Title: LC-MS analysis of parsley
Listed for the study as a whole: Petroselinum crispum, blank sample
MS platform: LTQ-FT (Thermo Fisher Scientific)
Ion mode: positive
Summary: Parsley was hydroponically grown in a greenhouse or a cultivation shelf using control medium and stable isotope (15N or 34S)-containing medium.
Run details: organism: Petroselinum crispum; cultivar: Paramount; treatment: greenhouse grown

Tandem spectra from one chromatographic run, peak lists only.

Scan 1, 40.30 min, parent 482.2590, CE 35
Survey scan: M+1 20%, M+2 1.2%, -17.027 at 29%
Dominant (>50%): [465.180]
Major (15-50%): [447.161]
Minor (4-15%): [321.184]

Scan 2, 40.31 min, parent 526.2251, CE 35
Dominant (>50%): [490.953, 508.220]
Major (15-50%): [186.989, 358.058, 364.432, 446.524, 453.227, 480.827, 509.373]
Minor (4-15%): [168.901, 201.082, 213.158, 215.075, 310.024, 351.226, 365.182, 411.222, 457.451, 473.377, 490.161, 515.838, 516.996]

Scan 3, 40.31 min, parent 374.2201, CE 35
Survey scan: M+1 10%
Dominant (>50%): [356.187]
Major (15-50%): [183.207, 212.107, 314.137, 324.155, 346.382, 347.305]
Minor (4-15%): [158.979, 190.176, 194.241, 234.742, 284.166, 285.091, 287.235, 303.081, 320.753, 329.130, 337.855, 342.076, 343.128, 365.216, 374.222]

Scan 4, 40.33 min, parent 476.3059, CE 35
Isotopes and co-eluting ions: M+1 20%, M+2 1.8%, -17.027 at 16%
Dominant (>50%): [459.224]

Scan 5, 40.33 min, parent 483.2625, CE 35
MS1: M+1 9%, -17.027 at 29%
Dominant (>50%): [465.172]
Major (15-50%): [447.217]
Minor (4-15%): [321.174, 335.175]

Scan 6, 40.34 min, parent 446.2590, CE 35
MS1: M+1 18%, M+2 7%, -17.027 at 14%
Dominant (>50%): [429.191]

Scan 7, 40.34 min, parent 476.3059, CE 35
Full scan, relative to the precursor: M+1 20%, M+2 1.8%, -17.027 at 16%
Dominant (>50%): [460.258]
Major (15-50%): [459.657]

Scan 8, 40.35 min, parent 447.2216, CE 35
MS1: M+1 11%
Dominant (>50%): [430.222]
Major (15-50%): [429.430]
Minor (4-15%): [285.252, 412.182]

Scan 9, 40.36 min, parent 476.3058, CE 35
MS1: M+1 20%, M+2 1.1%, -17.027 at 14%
Dominant (>50%): [460.267]
Minor (4-15%): [459.325]

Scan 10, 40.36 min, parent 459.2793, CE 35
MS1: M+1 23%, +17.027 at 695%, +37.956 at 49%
Dominant (>50%): [177.046, 371.203, 415.240]
Major (15-50%): [132.985, 221.081, 265.098, 309.106, 352.906, 416.221, 436.739, 441.143]
Minor (4-15%): [185.031, 219.013, 223.071, 239.125, 261.186, 283.169, 286.184, 327.307, 397.309]

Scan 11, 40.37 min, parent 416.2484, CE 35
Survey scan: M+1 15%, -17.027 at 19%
Dominant (>50%): [216.168, 399.060]
Minor (4-15%): [123.135, 176.090, 334.892, 381.199, 397.974]

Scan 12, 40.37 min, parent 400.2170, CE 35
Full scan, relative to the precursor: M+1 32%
Dominant (>50%): [278.925, 308.234, 340.166, 354.318, 371.230, 382.130, 383.218]
Major (15-50%): [191.027, 222.005, 227.247, 238.136, 273.219, 275.904, 295.186, 300.161, 302.904, 322.142, 342.328, 343.406, 385.030, 386.212]
Minor (4-15%): [211.974]

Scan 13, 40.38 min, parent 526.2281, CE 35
Dominant (>50%): [364.205, 491.205, 508.387]
Major (15-50%): [186.954, 259.091, 320.973, 331.314, 338.807, 341.157, 382.667, 418.204, 439.312, 461.951, 464.275, 473.246, 482.239, 490.507, 494.747, 509.005]
Minor (4-15%): [325.138, 355.258, 454.967]

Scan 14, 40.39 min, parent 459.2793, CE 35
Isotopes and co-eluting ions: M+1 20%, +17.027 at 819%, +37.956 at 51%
Dominant (>50%): [133.037, 177.005, 221.055, 264.976, 371.279, 415.167]
Major (15-50%): [283.185, 309.019, 327.223, 353.215, 416.324, 436.787, 441.290]
Minor (4-15%): [174.946, 184.998, 218.924, 223.069, 239.130, 251.205, 261.079, 397.128]

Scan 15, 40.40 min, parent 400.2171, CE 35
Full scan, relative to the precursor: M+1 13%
Dominant (>50%): [382.133]
Major (15-50%): [134.004, 217.770, 249.262, 251.180, 286.330, 324.142, 346.125, 354.079, 356.341, 364.135, 373.171, 385.253]
Minor (4-15%): [180.861, 186.916, 195.932, 215.104, 230.067, 280.346, 285.163, 292.890, 314.130]

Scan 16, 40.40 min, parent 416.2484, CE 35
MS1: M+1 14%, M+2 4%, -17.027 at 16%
Dominant (>50%): [399.173]
Major (15-50%): [216.137, 335.016]
Minor (4-15%): [381.161]

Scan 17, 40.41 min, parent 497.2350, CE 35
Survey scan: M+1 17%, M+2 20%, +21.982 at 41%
Dominant (>50%): [315.273, 332.144, 333.225, 334.965, 479.369]
Major (15-50%): [181.923, 250.239, 296.087, 297.211, 300.303, 314.157, 317.245, 423.268, 455.853]
Minor (4-15%): [183.048, 189.108, 318.250, 324.861, 443.350, 451.280, 460.315, 474.961]

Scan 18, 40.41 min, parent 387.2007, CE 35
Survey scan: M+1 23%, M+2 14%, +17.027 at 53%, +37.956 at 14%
Dominant (>50%): [343.272, 369.268]
Major (15-50%): [134.970, 257.054, 287.270, 299.116, 325.133, 329.316, 378.287, 379.074]
Minor (4-15%): [149.023, 178.079, 186.995, 288.770, 305.775, 327.170, 336.998, 339.275, 345.339, 351.291, 355.808, 369.963]

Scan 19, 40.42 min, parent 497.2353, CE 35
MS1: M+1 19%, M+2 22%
Dominant (>50%): [332.077, 333.246, 479.333]
Major (15-50%): [181.947, 182.993, 187.811, 299.180, 314.015, 315.059, 316.254, 317.074, 442.422, 461.445, 478.370, 480.281]
Minor (4-15%): [268.065, 297.181, 300.101, 334.151, 451.397, 460.333, 482.207]

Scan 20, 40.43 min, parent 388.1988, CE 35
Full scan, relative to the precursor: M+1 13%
Dominant (>50%): [326.236, 360.183, 370.303]
Major (15-50%): [193.988, 208.002, 226.095, 352.322, 352.971, 354.713, 356.238, 358.383, 371.309, 373.047]
Minor (4-15%): [244.119, 268.146, 275.025, 286.969, 296.125, 298.115, 314.230, 316.372, 344.365]

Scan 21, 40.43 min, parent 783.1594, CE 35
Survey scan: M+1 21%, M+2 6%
Dominant (>50%): [535.090]
Major (15-50%): [287.143]
Minor (4-15%): [329.135, 517.157, 559.100, 576.975, 765.083]

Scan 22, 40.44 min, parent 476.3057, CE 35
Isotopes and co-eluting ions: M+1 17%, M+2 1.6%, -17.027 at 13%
Dominant (>50%): [461.139]
Minor (4-15%): [365.082]

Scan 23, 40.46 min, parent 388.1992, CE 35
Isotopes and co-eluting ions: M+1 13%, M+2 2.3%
Dominant (>50%): [226.096, 360.272, 370.045]
Major (15-50%): [120.949, 125.029, 208.191, 228.035, 254.190, 289.724, 327.066, 328.162, 346.389, 371.293]
Minor (4-15%): [148.953, 182.044, 186.914, 286.227, 330.251, 344.232, 347.809, 349.855, 362.788]

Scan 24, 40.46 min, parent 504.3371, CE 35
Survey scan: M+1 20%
Dominant (>50%): [459.176]
Minor (4-15%): [177.089]

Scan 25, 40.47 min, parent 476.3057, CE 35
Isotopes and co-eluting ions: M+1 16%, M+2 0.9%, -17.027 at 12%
Dominant (>50%): [461.159]
Minor (4-15%): [365.174]

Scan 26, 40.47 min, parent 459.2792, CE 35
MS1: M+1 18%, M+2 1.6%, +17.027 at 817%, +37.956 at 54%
Dominant (>50%): [328.024, 443.171]
Major (15-50%): [133.077, 133.978, 177.081, 178.074, 221.059, 222.090, 265.061, 266.107, 310.062, 354.263, 372.370, 396.954, 415.284, 416.228, 442.147]
Minor (4-15%): [166.041, 234.966, 284.289, 353.179, 365.173]

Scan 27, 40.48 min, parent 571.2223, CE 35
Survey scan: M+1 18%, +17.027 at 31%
Dominant (>50%): [449.192, 450.251]
Major (15-50%): [406.835, 553.123]
Minor (4-15%): [212.847, 231.077, 249.144, 267.078, 325.376, 373.986, 389.101, 391.181, 394.993, 409.231, 431.479, 513.340, 535.494, 552.173]

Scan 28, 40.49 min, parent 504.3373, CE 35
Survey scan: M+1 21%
Dominant (>50%): [459.225]
Minor (4-15%): [177.071]

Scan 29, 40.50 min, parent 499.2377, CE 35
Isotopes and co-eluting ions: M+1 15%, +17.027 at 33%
Dominant (>50%): [481.172]
Minor (4-15%): [182.027, 319.178, 333.139, 335.049, 337.242, 412.373, 455.266, 463.265, 489.892]

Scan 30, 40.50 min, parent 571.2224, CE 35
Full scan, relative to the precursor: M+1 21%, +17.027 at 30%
Dominant (>50%): [450.291]
Major (15-50%): [406.948, 424.990, 449.062, 552.371, 553.194]
Minor (4-15%): [230.809, 356.250, 376.894, 395.031, 424.204, 432.307, 439.326, 456.951, 509.144, 511.326, 512.272, 513.327, 526.632, 527.423, 535.223, 562.420]

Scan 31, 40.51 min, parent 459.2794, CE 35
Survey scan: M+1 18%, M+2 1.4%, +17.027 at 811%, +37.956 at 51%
Dominant (>50%): [443.223]
Major (15-50%): [133.004, 177.027, 178.119, 372.218, 415.198, 416.203, 442.090]
Minor (4-15%): [134.059, 221.010, 222.018, 265.934, 284.135, 310.146, 328.168, 341.381, 354.027, 364.993, 371.300, 397.121, 436.803, 451.205]

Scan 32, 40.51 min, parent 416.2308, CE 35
Dominant (>50%): [335.041, 399.212]
Major (15-50%): [353.003]
Minor (4-15%): [216.164, 352.378, 381.159, 398.024]

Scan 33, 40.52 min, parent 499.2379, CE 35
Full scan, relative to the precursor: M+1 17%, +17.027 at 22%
Dominant (>50%): [481.252]
Minor (4-15%): [181.972, 183.065, 306.894, 319.271, 335.299, 336.972, 412.351, 441.332, 463.144]

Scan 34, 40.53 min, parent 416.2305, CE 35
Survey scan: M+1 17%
Dominant (>50%): [335.091]
Major (15-50%): [216.176, 298.123, 352.819, 398.258, 399.266, 407.012]
Minor (4-15%): [178.130, 241.285, 247.277, 287.926, 308.037, 314.061, 328.121, 340.222, 356.427, 358.301, 370.041, 372.373, 381.222, 393.089, 401.218]

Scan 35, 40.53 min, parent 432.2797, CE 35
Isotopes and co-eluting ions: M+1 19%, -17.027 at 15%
Dominant (>50%): [415.124]

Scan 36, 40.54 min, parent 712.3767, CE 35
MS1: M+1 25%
Dominant (>50%): [497.182]
Minor (4-15%): [235.036, 278.963, 323.118, 454.976, 496.556, 659.014]

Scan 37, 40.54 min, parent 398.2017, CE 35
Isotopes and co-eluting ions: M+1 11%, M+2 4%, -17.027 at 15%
Dominant (>50%): [380.267]
Major (15-50%): [175.038, 185.175, 283.169, 356.933, 362.072, 369.399, 371.081, 381.160, 384.428]
Minor (4-15%): [173.140, 217.018, 234.188, 235.132, 236.962, 287.023, 313.156, 352.325, 354.031, 355.167, 368.278]

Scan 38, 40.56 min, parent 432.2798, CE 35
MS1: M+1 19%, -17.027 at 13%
Dominant (>50%): [415.160]
Minor (4-15%): [341.132]

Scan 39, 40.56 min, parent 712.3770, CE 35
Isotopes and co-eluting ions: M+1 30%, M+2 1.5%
Dominant (>50%): [497.041]
Minor (4-15%): [235.000, 454.957, 658.988]

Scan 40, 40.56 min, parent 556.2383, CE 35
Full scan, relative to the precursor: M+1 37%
Dominant (>50%): [341.147, 359.055, 502.685]
Major (15-50%): [323.228, 358.435, 537.256, 538.262]
Minor (4-15%): [163.115, 174.982, 205.167, 235.016, 291.003, 311.161, 325.147, 394.287, 432.271, 435.298, 497.119, 503.407, 519.232, 520.297, 547.082]

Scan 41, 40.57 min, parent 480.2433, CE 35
Dominant (>50%): [462.253]
Major (15-50%): [295.028, 367.122, 423.223, 437.328, 463.223]
Minor (4-15%): [168.966, 196.838, 258.249, 259.009, 305.135, 318.171, 341.243, 359.052, 364.782, 366.114, 408.431, 419.316, 429.168, 445.119, 470.975, 472.070]

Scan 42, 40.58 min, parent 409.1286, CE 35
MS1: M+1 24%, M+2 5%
Dominant (>50%): [391.152]

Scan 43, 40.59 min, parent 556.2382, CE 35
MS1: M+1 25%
Dominant (>50%): [341.144, 358.919, 502.802]
Major (15-50%): [323.283, 358.239, 537.099, 538.148]
Minor (4-15%): [160.990, 178.956, 193.159, 234.997, 291.240, 311.100, 325.240, 327.148, 328.946, 388.129, 394.229, 519.234, 520.333, 521.182, 546.631]

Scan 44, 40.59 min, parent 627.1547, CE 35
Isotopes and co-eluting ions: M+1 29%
Dominant (>50%): [303.069]
Major (15-50%): [464.972, 583.375]
Minor (4-15%): [446.939]

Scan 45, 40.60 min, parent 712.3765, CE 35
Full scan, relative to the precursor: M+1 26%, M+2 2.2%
Dominant (>50%): [497.136]
Major (15-50%): [498.163, 658.909]
Minor (4-15%): [235.020, 278.941, 454.978, 496.499]

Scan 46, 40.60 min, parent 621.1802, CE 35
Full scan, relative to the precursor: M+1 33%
Dominant (>50%): [603.110]
Major (15-50%): [483.137, 585.104]
Minor (4-15%): [501.119, 525.207, 537.082, 555.187, 567.151]

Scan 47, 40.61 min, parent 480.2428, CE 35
Dominant (>50%): [423.308, 462.127]
Major (15-50%): [294.765, 359.108, 367.138, 463.128]
Minor (4-15%): [179.095, 196.963, 283.193, 311.797, 316.340, 341.235, 365.163, 380.382, 408.993, 415.784, 420.265, 424.367, 434.280, 437.234, 444.218, 471.698]

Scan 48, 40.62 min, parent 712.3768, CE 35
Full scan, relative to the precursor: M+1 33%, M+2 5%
Dominant (>50%): [497.096]
Major (15-50%): [498.210, 658.825]
Minor (4-15%): [234.977, 278.873, 322.986, 455.047, 659.846]

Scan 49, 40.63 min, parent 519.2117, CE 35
Dominant (>50%): [345.246]
Major (15-50%): [163.007, 359.208, 407.219, 502.704, 503.313]
Minor (4-15%): [251.185, 269.219, 293.209, 305.125, 323.138, 344.198, 358.296, 382.980, 388.447, 389.225, 399.295, 459.190, 485.512, 489.265, 504.228, 510.342]

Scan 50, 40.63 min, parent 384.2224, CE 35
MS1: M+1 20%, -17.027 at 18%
Dominant (>50%): [366.328]
Major (15-50%): [205.094, 253.174, 283.214, 295.131, 300.267, 354.681]
Minor (4-15%): [275.197, 291.948, 307.047, 312.967, 326.256, 341.418]

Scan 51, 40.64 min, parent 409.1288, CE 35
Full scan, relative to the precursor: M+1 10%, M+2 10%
Dominant (>50%): [391.171]

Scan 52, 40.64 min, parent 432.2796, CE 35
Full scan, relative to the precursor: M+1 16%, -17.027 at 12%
Dominant (>50%): [416.258]
Major (15-50%): [415.088]
Minor (4-15%): [342.161]

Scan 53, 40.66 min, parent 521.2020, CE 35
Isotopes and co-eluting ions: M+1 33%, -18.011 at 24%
Dominant (>50%): [345.156]
Major (15-50%): [163.093, 358.430, 359.121, 503.059]
Minor (4-15%): [220.998, 244.076, 248.991, 273.164, 323.083, 335.129, 341.168, 373.938, 407.340, 485.362, 504.270]

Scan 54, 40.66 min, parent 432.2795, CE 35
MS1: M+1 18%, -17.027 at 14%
Dominant (>50%): [416.319]
Major (15-50%): [415.435]
Minor (4-15%): [270.905, 342.146]

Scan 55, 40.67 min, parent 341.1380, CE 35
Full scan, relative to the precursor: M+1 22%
Dominant (>50%): [323.156]
Major (15-50%): [136.976, 161.009, 175.107, 291.123, 309.181, 311.201]
Minor (4-15%): [147.016, 177.122, 179.073, 187.154, 217.067, 263.124, 295.124, 313.203]

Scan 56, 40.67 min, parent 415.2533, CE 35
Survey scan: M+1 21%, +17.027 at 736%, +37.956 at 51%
Dominant (>50%): [341.124, 397.314]
Major (15-50%): [147.002, 287.075, 371.244]
Minor (4-15%): [129.099, 132.942, 163.098, 177.058, 251.286, 295.207, 296.238, 297.205, 323.149, 369.380, 378.905, 383.097]

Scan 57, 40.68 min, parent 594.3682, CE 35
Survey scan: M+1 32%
Dominant (>50%): [577.212]

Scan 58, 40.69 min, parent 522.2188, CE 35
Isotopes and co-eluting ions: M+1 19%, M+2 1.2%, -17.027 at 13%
Dominant (>50%): [181.072, 333.182]
Major (15-50%): [325.093, 343.119, 407.296, 504.366]
Minor (4-15%): [162.853, 164.053, 219.062, 307.109, 315.003, 335.238, 342.346, 345.158, 346.269, 351.170, 360.193, 432.222, 478.311, 503.700]

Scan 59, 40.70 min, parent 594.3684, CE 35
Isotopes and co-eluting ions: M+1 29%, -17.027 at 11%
Dominant (>50%): [577.235]

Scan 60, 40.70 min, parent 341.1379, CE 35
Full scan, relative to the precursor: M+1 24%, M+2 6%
Dominant (>50%): [323.186]
Major (15-50%): [136.965, 161.046, 175.066, 291.099, 309.175, 311.195]
Minor (4-15%): [177.177, 217.086, 295.201, 313.057, 322.280]
